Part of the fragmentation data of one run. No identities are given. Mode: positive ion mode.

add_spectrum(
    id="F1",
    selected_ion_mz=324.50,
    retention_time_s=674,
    mz=np.array([85.026, 215.115, 241.094, 255.111, 283.105, 284.126, 285.130, 299.137, 310.199, 311.203, 312.211, 313.154, 315.132, 316.136]),
    intensity=np.array([26, 43, 20, 26, 26, 28, 22, 37, 53, 20, 21, 56, 100, 20])
)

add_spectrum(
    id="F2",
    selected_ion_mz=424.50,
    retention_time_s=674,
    mz=np.array([185.126, 201.165, 207.036, 319.243, 321.258, 337.251, 338.261, 339.270, 384.079, 405.227, 412.284, 413.296, 414.301, 415.305]),
    intensity=np.array([6, 6, 6, 9, 9, 12, 9, 19, 8, 8, 28, 13, 100, 34])
)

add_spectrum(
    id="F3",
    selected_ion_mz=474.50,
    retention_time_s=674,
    mz=np.array([319.245, 337.254, 341.021, 412.285, 413.290, 429.090, 430.298, 431.309, 445.122, 448.308, 449.310, 464.219, 466.317, 472.244]),
    intensity=np.array([26, 42, 24, 100, 26, 30, 67, 18, 37, 51, 19, 45, 59, 75])
)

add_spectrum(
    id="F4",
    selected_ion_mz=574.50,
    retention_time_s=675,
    mz=np.array([345.181, 373.274, 388.328, 391.154, 470.267, 471.274, 552.207, 558.277, 559.480, 561.290, 565.268, 567.184, 569.316, 570.290]),
    intensity=np.array([25, 24, 24, 30, 100, 35, 33, 24, 46, 39, 41, 55, 29, 23])
)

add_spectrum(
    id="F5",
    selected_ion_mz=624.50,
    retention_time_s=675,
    mz=np.array([339.271, 355.072, 355.264, 373.273, 414.300, 415.304, 432.313, 433.314, 450.323, 472.303, 607.310, 608.323, 610.186, 611.189]),
    intensity=np.array([10, 15, 28, 30, 100, 35, 51, 17, 33, 11, 16, 11, 26, 13])
)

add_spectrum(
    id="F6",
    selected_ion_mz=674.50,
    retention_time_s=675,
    mz=np.array([464.280, 488.281, 489.287, 649.252, 653.292, 658.321, 661.235, 663.255, 664.312, 665.317, 666.309, 667.321, 668.339, 669.246]),
    intensity=np.array([13, 22, 7, 7, 8, 7, 8, 14, 100, 46, 31, 10, 12, 12])
)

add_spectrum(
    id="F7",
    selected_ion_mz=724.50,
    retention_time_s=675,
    mz=np.array([699.283, 701.235, 701.353, 702.257, 703.269, 704.273, 705.319, 706.379, 708.261, 708.396, 714.319, 715.295, 719.227, 720.261]),
    intensity=np.array([38, 41, 30, 65, 52, 45, 31, 47, 30, 100, 29, 36, 30, 30])
)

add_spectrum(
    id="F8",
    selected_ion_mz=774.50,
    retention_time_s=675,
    mz=np.array([752.243, 752.349, 754.210, 758.230, 759.342, 762.377, 766.347, 767.243, 769.198, 769.340, 769.416, 770.273, 770.386, 771.316]),
    intensity=np.array([65, 65, 70, 73, 100, 95, 95, 70, 70, 73, 60, 63, 55, 81])
)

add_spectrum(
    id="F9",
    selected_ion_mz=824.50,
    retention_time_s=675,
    mz=np.array([801.304, 807.349, 809.327, 810.503, 813.323, 814.382, 815.314, 816.334, 817.403, 817.465, 818.208, 818.425, 821.375, 822.293]),
    intensity=np.array([69, 53, 61, 56, 100, 56, 51, 87, 49, 56, 61, 46, 67, 51])
)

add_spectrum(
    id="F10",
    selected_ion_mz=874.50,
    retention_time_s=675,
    mz=np.array([579.543, 854.447, 854.753, 855.121, 855.378, 859.691, 861.377, 861.443, 861.746, 862.259, 864.409, 867.929, 868.915, 871.330]),
    intensity=np.array([62, 70, 48, 48, 46, 57, 70, 73, 49, 54, 49, 100, 54, 62])
)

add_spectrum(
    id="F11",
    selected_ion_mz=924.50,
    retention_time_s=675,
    mz=np.array([856.281, 901.376, 903.441, 905.073, 905.452, 906.482, 911.455, 913.426, 916.404, 917.464, 918.577, 920.125, 921.485, 922.021]),
    intensity=np.array([57, 79, 59, 69, 56, 99, 59, 90, 60, 67, 83, 86, 80, 100])
)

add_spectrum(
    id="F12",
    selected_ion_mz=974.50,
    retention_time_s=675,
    mz=np.array([657.233, 935.319, 954.801, 956.575, 957.490, 958.368, 960.419, 961.392, 962.513, 965.435, 966.639, 967.997, 969.521, 971.959]),
    intensity=np.array([62, 55, 65, 81, 59, 56, 78, 91, 75, 56, 62, 53, 100, 50])
)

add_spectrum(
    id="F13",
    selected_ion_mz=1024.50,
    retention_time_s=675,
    mz=np.array([998.230, 1001.032, 1004.142, 1012.545, 1013.193, 1015.398, 1016.972, 1017.437, 1019.559, 1020.498, 1020.601, 1021.534, 1022.371, 1022.504]),
    intensity=np.array([47, 42, 59, 47, 42, 42, 43, 74, 66, 47, 47, 100, 43, 76])
)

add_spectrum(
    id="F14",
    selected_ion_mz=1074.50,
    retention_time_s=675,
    mz=np.array([623.252, 800.175, 1050.511, 1052.520, 1055.823, 1056.033, 1056.143, 1058.239, 1065.534, 1065.641, 1066.519, 1066.661, 1067.414, 1069.532]),
    intensity=np.array([71, 71, 77, 73, 77, 73, 85, 77, 66, 62, 77, 62, 100, 69])
)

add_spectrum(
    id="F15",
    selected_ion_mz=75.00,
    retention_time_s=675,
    mz=np.array([50.016, 53.004, 53.040, 58.867, 59.049, 60.049, 61.040, 65.037, 69.044, 70.066, 73.066]),
    intensity=np.array([3, 17, 6, 5, 100, 7, 39, 9, 10, 5, 6])
)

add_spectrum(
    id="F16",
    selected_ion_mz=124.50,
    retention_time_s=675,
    mz=np.array([57.066, 58.066, 59.050, 65.038, 70.066, 72.081, 73.065, 84.961, 91.055, 107.070, 114.093, 116.075, 118.087, 121.029]),
    intensity=np.array([19, 64, 60, 25, 17, 27, 16, 21, 19, 18, 19, 19, 100, 19])
)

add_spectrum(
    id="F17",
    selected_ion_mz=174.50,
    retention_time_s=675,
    mz=np.array([55.055, 93.069, 124.102, 130.066, 131.073, 135.045, 135.103, 141.961, 143.065, 147.122, 149.023, 163.037, 165.048, 172.076]),
    intensity=np.array([7, 10, 10, 100, 19, 7, 13, 7, 10, 8, 17, 12, 8, 7])
)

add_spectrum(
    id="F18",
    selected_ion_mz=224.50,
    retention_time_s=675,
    mz=np.array([69.070, 129.068, 133.100, 145.101, 149.022, 159.066, 177.125, 195.139, 203.145, 205.161, 206.162, 212.163, 217.107, 221.105]),
    intensity=np.array([21, 21, 21, 22, 90, 43, 22, 23, 21, 100, 21, 24, 33, 21])
)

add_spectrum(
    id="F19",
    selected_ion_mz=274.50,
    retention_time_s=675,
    mz=np.array([57.069, 85.028, 121.027, 149.021, 150.025, 195.100, 201.044, 205.086, 229.140, 253.139, 254.124, 264.094, 270.275]),
    intensity=np.array([3, 12, 4, 100, 11, 4, 4, 6, 6, 3, 3, 3, 4])
)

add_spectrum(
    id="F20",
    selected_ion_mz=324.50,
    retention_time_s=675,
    mz=np.array([85.026, 180.104, 215.119, 227.115, 229.141, 256.119, 297.130, 299.137, 301.124, 310.199, 312.214, 313.157, 315.132, 316.136]),
    intensity=np.array([40, 30, 67, 28, 36, 31, 33, 43, 32, 76, 29, 61, 100, 28])
)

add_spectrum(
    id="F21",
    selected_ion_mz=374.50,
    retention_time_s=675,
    mz=np.array([129.056, 147.075, 149.023, 209.118, 341.116, 343.168, 355.073, 355.269, 356.271, 359.095, 361.210, 363.219, 364.214, 367.270]),
    intensity=np.array([42, 35, 100, 31, 33, 37, 47, 60, 41, 32, 50, 96, 34, 53])
)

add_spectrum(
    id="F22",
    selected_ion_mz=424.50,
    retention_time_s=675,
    mz=np.array([319.246, 321.262, 337.255, 339.269, 384.079, 401.185, 405.228, 408.323, 409.182, 412.286, 413.285, 414.301, 415.308, 416.303]),
    intensity=np.array([7, 10, 18, 19, 19, 6, 10, 6, 7, 41, 17, 100, 38, 10])
)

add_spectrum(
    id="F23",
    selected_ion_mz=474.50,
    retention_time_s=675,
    mz=np.array([297.121, 337.252, 341.014, 412.284, 413.283, 429.086, 430.293, 445.117, 446.118, 448.306, 454.288, 464.213, 466.315, 472.240]),
    intensity=np.array([19, 45, 36, 100, 34, 27, 79, 35, 24, 35, 22, 47, 51, 80])
)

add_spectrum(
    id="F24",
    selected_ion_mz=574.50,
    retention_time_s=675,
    mz=np.array([373.282, 396.039, 414.310, 454.290, 455.302, 470.264, 471.273, 551.226, 559.475, 564.317, 567.175, 567.322, 568.212, 571.262]),
    intensity=np.array([54, 55, 34, 35, 50, 100, 52, 55, 62, 47, 82, 36, 73, 39])
)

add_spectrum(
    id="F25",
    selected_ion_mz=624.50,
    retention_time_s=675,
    mz=np.array([339.268, 355.073, 355.265, 373.276, 414.302, 415.304, 432.312, 433.314, 450.323, 607.307, 608.330, 610.186, 611.185, 612.189]),
    intensity=np.array([10, 15, 32, 36, 100, 32, 44, 16, 33, 18, 11, 19, 11, 10])
)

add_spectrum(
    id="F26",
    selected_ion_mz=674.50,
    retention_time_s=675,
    mz=np.array([464.284, 465.299, 488.277, 649.251, 653.276, 657.311, 658.324, 661.245, 662.240, 663.266, 664.314, 665.318, 666.315, 667.309]),
    intensity=np.array([24, 9, 31, 12, 12, 8, 11, 15, 9, 13, 100, 46, 36, 14])
)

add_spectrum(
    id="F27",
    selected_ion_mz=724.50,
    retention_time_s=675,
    mz=np.array([594.328, 702.261, 703.249, 704.172, 704.286, 705.333, 706.377, 708.385, 709.401, 711.339, 712.177, 714.312, 719.254, 721.257]),
    intensity=np.array([26, 80, 61, 29, 27, 28, 61, 100, 46, 29, 24, 28, 41, 44])
)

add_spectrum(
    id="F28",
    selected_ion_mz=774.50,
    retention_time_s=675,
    mz=np.array([644.156, 649.264, 751.369, 752.263, 753.337, 755.313, 758.229, 758.396, 759.212, 760.225, 762.222, 764.100, 766.255, 767.206]),
    intensity=np.array([36, 35, 60, 38, 54, 49, 100, 38, 53, 64, 49, 43, 34, 45])
)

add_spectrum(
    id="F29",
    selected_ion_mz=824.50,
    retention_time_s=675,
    mz=np.array([759.271, 804.321, 808.480, 809.305, 811.436, 812.400, 815.208, 815.379, 816.726, 818.443, 819.200, 820.464, 821.473, 824.492]),
    intensity=np.array([72, 74, 74, 62, 82, 91, 74, 70, 87, 66, 100, 63, 75, 75])
)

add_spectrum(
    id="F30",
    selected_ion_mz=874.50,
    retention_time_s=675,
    mz=np.array([644.164, 803.218, 852.146, 854.398, 855.361, 858.138, 858.457, 860.150, 860.438, 861.454, 864.164, 865.917, 866.762, 869.299]),
    intensity=np.array([43, 43, 44, 45, 40, 68, 50, 53, 45, 100, 40, 35, 60, 35])
)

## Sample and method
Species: Homo sapiens
Acquired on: TripleTOF 5600+
Material: serum
Clinical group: NASH with hepatocellular carcinoma
Method: SWATH positive mode
Dataset: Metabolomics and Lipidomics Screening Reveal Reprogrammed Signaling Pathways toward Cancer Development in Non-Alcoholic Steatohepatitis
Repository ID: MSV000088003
